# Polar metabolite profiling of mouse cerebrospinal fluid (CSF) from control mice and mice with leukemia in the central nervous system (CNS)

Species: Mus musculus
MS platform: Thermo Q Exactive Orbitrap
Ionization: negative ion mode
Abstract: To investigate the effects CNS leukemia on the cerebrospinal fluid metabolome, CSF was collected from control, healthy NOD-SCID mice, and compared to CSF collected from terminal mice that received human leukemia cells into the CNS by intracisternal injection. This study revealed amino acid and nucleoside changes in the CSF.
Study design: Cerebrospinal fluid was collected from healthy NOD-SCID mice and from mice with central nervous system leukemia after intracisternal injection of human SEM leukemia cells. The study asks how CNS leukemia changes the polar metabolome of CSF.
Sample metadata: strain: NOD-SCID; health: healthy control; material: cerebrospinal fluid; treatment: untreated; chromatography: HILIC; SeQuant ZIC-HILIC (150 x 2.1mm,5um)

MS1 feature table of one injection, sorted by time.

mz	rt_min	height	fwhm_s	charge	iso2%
154.981	10.58	5.8e5	10	-	-
163.051	10.58	5.6e5	32	-	-
407.057	10.58	4.1e5	5	-	-
310.989	10.58	3.8e5	13	-	-
534.970	10.60	5.0e5	12	-	-
151.051	10.61	1.2e6	131	-	-
130.981	10.61	8.6e5	19	-	-
137.036	10.61	6.3e5	10	-	-
241.036	10.61	5.5e5	27	-	-
166.015	10.61	4.5e5	14	-	-
207.051	10.61	4.0e5	8	-	-
419.084	10.61	3.8e5	8	-	-
110.025	10.63	4.7e6	43	-	-
306.986	10.63	2.7e6	6	-	-
320.063	10.63	2.4e6	48	-	-
351.038	10.63	2.3e6	8	1	-
302.052	10.63	2.1e6	17	1	-
257.982	10.63	2.0e6	4	-	-
436.976	10.63	2.0e6	15	1	-
257.031	10.63	1.7e6	13	1	-
142.981	10.63	1.3e6	46	-	-
205.036	10.63	1.0e6	11	-	-
194.997	10.63	9.8e5	10	-	-
602.988	10.63	8.5e5	5	-	-
184.062	10.63	7.8e5	22	-	-
350.976	10.63	7.7e5	3	-	-
166.051	10.63	7.0e5	29	-	-
291.053	10.63	5.3e5	8	-	-
125.007	10.63	5.2e5	11	-	-
223.025	10.63	4.7e5	12	-	-
350.042	10.63	4.6e5	10	-	-
114.002	10.63	4.4e5	10	-	-
295.886	10.63	4.4e5	5	-	-
307.031	10.63	4.3e5	7	-	-
193.992	10.63	3.9e5	14	-	-
143.958	10.63	3.8e5	11	-	-
125.002	10.63	3.7e5	13	-	-
249.026	10.63	3.7e5	6	-	-
140.012	10.66	2.1e6	14	-	-
184.025	10.66	1.9e6	11	-	-
